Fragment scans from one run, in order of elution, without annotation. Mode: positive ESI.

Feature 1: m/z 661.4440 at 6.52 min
masses: [315.1884, 317.2048, 318.2115, 319.2194, 325.2120, 339.1997, 341.2024, 343.2219, 343.2726, 344.2249, 349.2129, 367.2226, 368.2249, 387.2448]
heights: [7, 17, 3, 3, 14, 4, 6, 100, 4, 30, 5, 21, 3, 5]

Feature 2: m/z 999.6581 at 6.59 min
masses: [104.0988, 354.9251, 357.1455, 358.1498, 359.1877, 360.1887, 361.1995, 363.1891, 364.1865, 365.1984, 371.1625, 375.1775, 377.1964, 383.1793, 482.3564, 504.3411, 505.3460, 643.4045, 654.2260, 659.3887, 661.4159, 662.4161, 664.4088, 678.4042, 679.4207, 680.4214, 681.4271, 682.4304]
heights: [15, 10, 25, 17, 100, 20, 12, 15, 15, 15, 19, 20, 46, 11, 17, 32, 18, 12, 11, 15, 17, 16, 12, 12, 51, 25, 18, 20]

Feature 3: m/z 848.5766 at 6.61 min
masses: [86.0837, 104.0948, 105.0224, 164.9153, 197.0736, 332.3866, 333.2061, 338.1594, 420.1815, 424.1678, 425.2575, 445.2674, 446.2710, 447.2781, 451.2091, 459.2726, 483.1540, 501.3301, 504.3422, 505.3451, 505.4120, 506.3487, 526.3255, 527.2641, 704.3481, 807.9969, 808.9928, 840.5207]
heights: [7, 21, 6, 6, 7, 6, 6, 6, 6, 6, 7, 30, 8, 6, 6, 7, 7, 7, 100, 20, 6, 13, 9, 8, 6, 6, 10, 7]

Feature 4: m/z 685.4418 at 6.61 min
masses: [337.1052, 341.2038, 342.2121, 343.2226, 349.2129, 350.2155, 359.1897, 361.2088, 363.1892, 365.2045, 366.2084, 367.2229, 368.2257, 369.2366, 373.2360, 380.2201, 389.2617]
heights: [5, 16, 3, 13, 8, 4, 3, 3, 7, 44, 6, 100, 21, 10, 3, 3, 4]

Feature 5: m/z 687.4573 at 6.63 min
masses: [317.2021, 325.2103, 326.2167, 329.2502, 337.1034, 341.2054, 343.2251, 344.2209, 345.2369, 349.2119, 351.2262, 364.1862, 365.2052, 366.2069, 367.2211, 368.2247, 369.2374, 370.2415, 373.2338, 377.1946, 413.2689]
heights: [3, 4, 4, 3, 3, 17, 13, 4, 6, 11, 7, 5, 29, 8, 45, 14, 100, 22, 7, 3, 5]

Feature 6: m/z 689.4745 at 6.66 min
masses: [301.1441, 327.2248, 337.1084, 339.1971, 341.2034, 342.2080, 343.2218, 344.2231, 345.2404, 351.2287, 365.1312, 365.2016, 366.2044, 367.2209, 368.2251, 368.2565, 369.2380, 370.2410, 371.1627, 371.2206, 371.2463, 373.2346, 374.2301, 377.3031, 384.2069, 413.2632, 413.3121, 414.2665]
heights: [7, 5, 8, 5, 7, 8, 10, 11, 7, 4, 5, 12, 5, 16, 8, 4, 100, 26, 6, 6, 9, 14, 5, 7, 4, 26, 4, 4]

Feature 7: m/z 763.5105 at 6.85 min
masses: [119.0839, 123.0673, 137.0464, 234.1044, 238.1472, 243.2824, 259.8426, 319.2263, 323.1659, 323.7916, 343.2183, 370.2696, 371.1642, 371.2204, 373.2315, 375.2429, 399.1741, 399.2793, 413.2640, 414.2678, 414.3258, 415.2740, 416.2796, 417.2940, 436.7212, 448.2449, 458.9179, 493.1981]
heights: [6, 7, 6, 7, 6, 7, 6, 19, 6, 6, 7, 6, 8, 6, 59, 9, 10, 6, 100, 17, 9, 17, 7, 17, 6, 7, 6, 6]

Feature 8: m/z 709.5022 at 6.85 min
masses: [183.0519, 187.0814, 237.1022, 258.1087, 260.3171, 269.1989, 279.2254, 303.2076, 315.1472, 319.2224, 319.2647, 320.2280, 389.1989, 396.2187, 400.9652, 401.2359, 409.2311, 413.2075, 413.2639, 414.2672, 415.2798, 416.2796, 417.2983, 429.2386, 435.2726, 452.3030, 601.2896, 603.0065]
heights: [3, 4, 4, 4, 4, 4, 8, 4, 4, 6, 4, 4, 4, 4, 4, 4, 4, 5, 100, 23, 9, 5, 18, 4, 4, 4, 3, 3]

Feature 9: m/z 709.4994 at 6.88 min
masses: [167.0743, 167.1129, 184.1239, 187.0079, 190.8442, 297.2599, 309.1205, 319.2202, 320.2258, 338.0456, 353.2752, 363.2268, 365.8228, 369.2311, 371.2517, 385.2806, 387.2047, 389.2680, 393.3037, 410.2369, 411.1917, 413.2652, 413.3632, 414.2636, 414.3621, 415.2773, 417.2956, 594.4022]
heights: [9, 7, 8, 8, 9, 8, 7, 28, 19, 8, 7, 10, 8, 7, 10, 7, 7, 8, 8, 9, 7, 100, 9, 34, 9, 16, 42, 9]

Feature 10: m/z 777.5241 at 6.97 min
masses: [136.0614, 155.0792, 260.1375, 338.1151, 349.2715, 350.2740, 371.2530, 372.2477, 388.2151, 389.2651, 390.2191, 392.2978, 393.0634, 393.2352, 394.2429, 407.3111, 409.2513, 410.1846, 411.2478, 412.2528, 413.2610, 414.2723, 415.2799, 425.2597, 427.2265, 429.2318, 433.2872, 758.4935]
heights: [10, 10, 12, 9, 15, 12, 49, 13, 10, 51, 9, 9, 13, 100, 41, 12, 10, 9, 89, 27, 57, 22, 83, 10, 13, 11, 11, 11]

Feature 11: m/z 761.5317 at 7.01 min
masses: [163.1404, 244.0362, 333.1729, 333.3362, 352.1401, 353.2440, 367.2194, 368.2257, 371.2527, 372.2594, 373.2552, 389.2675, 393.2334, 395.2527, 396.1788, 410.2583, 411.2473, 413.2643, 414.2663, 414.3223, 415.2242, 415.2776, 416.2837, 417.2317, 417.2971, 439.2856, 635.0871, 709.4683]
heights: [5, 6, 5, 5, 5, 8, 5, 5, 58, 15, 5, 10, 33, 16, 5, 5, 13, 100, 22, 7, 8, 23, 13, 9, 9, 5, 5, 5]

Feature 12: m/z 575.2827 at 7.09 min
masses: [77.0531, 133.0955, 173.0758, 178.0488, 221.0706, 228.1221, 266.1968, 297.0670, 298.2812, 299.1806, 315.1614, 316.1642, 320.2350, 349.2924, 381.3057, 382.2417, 416.2782, 435.2807, 455.3395, 457.3453, 471.3287, 482.5287, 495.3294, 496.3417, 500.1843, 515.9648, 570.1418, 575.2836]
heights: [3, 4, 4, 3, 4, 4, 3, 3, 3, 3, 4, 4, 3, 3, 4, 4, 4, 4, 11, 4, 3, 3, 4, 3, 3, 3, 3, 100]

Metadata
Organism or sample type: Porites
Instrument: maXis
Study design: Coral (Porites) samples were collected to allow 3D visualization of the coral metabolome.
Material: coral tissue
Project: 3D Coral Metabolomics
MassIVE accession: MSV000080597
